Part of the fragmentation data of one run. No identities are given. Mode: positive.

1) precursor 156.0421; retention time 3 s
55.9352: 28
72.9378: 494
73.9382: 30
74.0971: 169
74.9384: 24
90.9482: 177
108.9585: 67
113.9639: 749
114.9657: 45
115.9643: 46
130.0630: 125
131.9743: 472
132.9587: 33
132.9755: 27
156.0421: 999

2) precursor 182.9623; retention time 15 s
105.0036: 42
116.9884: 65
134.9989: 898
135.9996: 95
144.9830: 65
153.0094: 635
154.0101: 77
162.9937: 999
163.9944: 120
172.9776: 122
176.0255: 30

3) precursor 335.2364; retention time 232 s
55.0550: 54
70.0659: 52
81.0701: 55
84.0814: 75
95.0861: 63
105.0698: 53
119.0859: 49
121.1015: 67
145.1008: 67
146.0407: 47
209.1319: 100
223.1483: 54
237.1624: 46
253.1568: 53
263.1641: 48
279.1730: 74
317.2246: 127
335.2375: 999

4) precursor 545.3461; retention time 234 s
63.0257: 49
66.9728: 46
70.0660: 76
75.0609: 44
84.0815: 114
86.0970: 134
113.9641: 51
125.1346: 46
176.1072: 65
289.1906: 55
294.1281: 50
545.3471: 999

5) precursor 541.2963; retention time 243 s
67.9834: 54
70.0657: 130
82.9273: 55
84.0810: 153
86.0970: 66
105.0690: 57
140.0684: 125
180.1018: 95
218.1795: 52
254.7547: 57
343.7496: 63
353.8039: 63
541.2997: 999

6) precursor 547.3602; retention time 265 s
53.9644: 43
77.0161: 46
84.0812: 48
86.0971: 64
105.0699: 47
116.0710: 62
141.1613: 60
194.8628: 54
452.7510: 56
463.3039: 113
499.5630: 59
518.1768: 55
547.3637: 999

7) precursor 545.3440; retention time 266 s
59.0499: 77
74.0607: 145
86.0969: 110
90.0553: 72
116.0707: 114
275.2001: 60
306.7285: 62
545.3482: 999

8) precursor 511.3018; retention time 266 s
84.0812: 70
95.8641: 53
98.0046: 58
98.9247: 59
109.1016: 83
109.9734: 64
120.0656: 121
120.1330: 57
124.0426: 66
165.8068: 66
276.3250: 66
486.9850: 79
511.3019: 999

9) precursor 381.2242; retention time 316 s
107.0851: 56
135.1169: 65
159.1163: 72
195.1554: 48
228.0479: 95
337.4198: 55
363.3024: 162
377.2032: 63
381.2236: 999

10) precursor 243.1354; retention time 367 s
109.0655: 43
243.1355: 999

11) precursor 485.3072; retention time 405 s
59.8879: 58
107.9672: 224
346.4006: 87
485.3086: 999

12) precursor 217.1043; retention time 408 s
109.9459: 69
157.0259: 80
177.9320: 71
217.1044: 999

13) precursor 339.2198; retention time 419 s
76.0398: 106
280.7950: 59
321.2103: 300
339.2205: 999

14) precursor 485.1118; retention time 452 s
67.9086: 75
190.1965: 85
485.1115: 999

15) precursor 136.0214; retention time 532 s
69.9824: 29
81.0703: 36
91.0550: 41
93.0701: 36
94.9007: 56
95.0609: 49
107.0858: 73
109.0763: 65
119.0609: 35
136.0214: 999

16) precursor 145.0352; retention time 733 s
84.9602: 174
97.0080: 76
102.9706: 36
121.9663: 106
122.0194: 999
145.0350: 52

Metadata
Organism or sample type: Rattus norvegicus
MS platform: Q Exactive
Material: feces
Strain: Sprague Dawley
Treatment: control diet
Method: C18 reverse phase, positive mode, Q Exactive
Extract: methanol-water methanol-water (1:1)
Time: time point 1
Latitude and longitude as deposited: 42.06 N, 87.67 W
Project: ONR Primary - Stool and Plasma
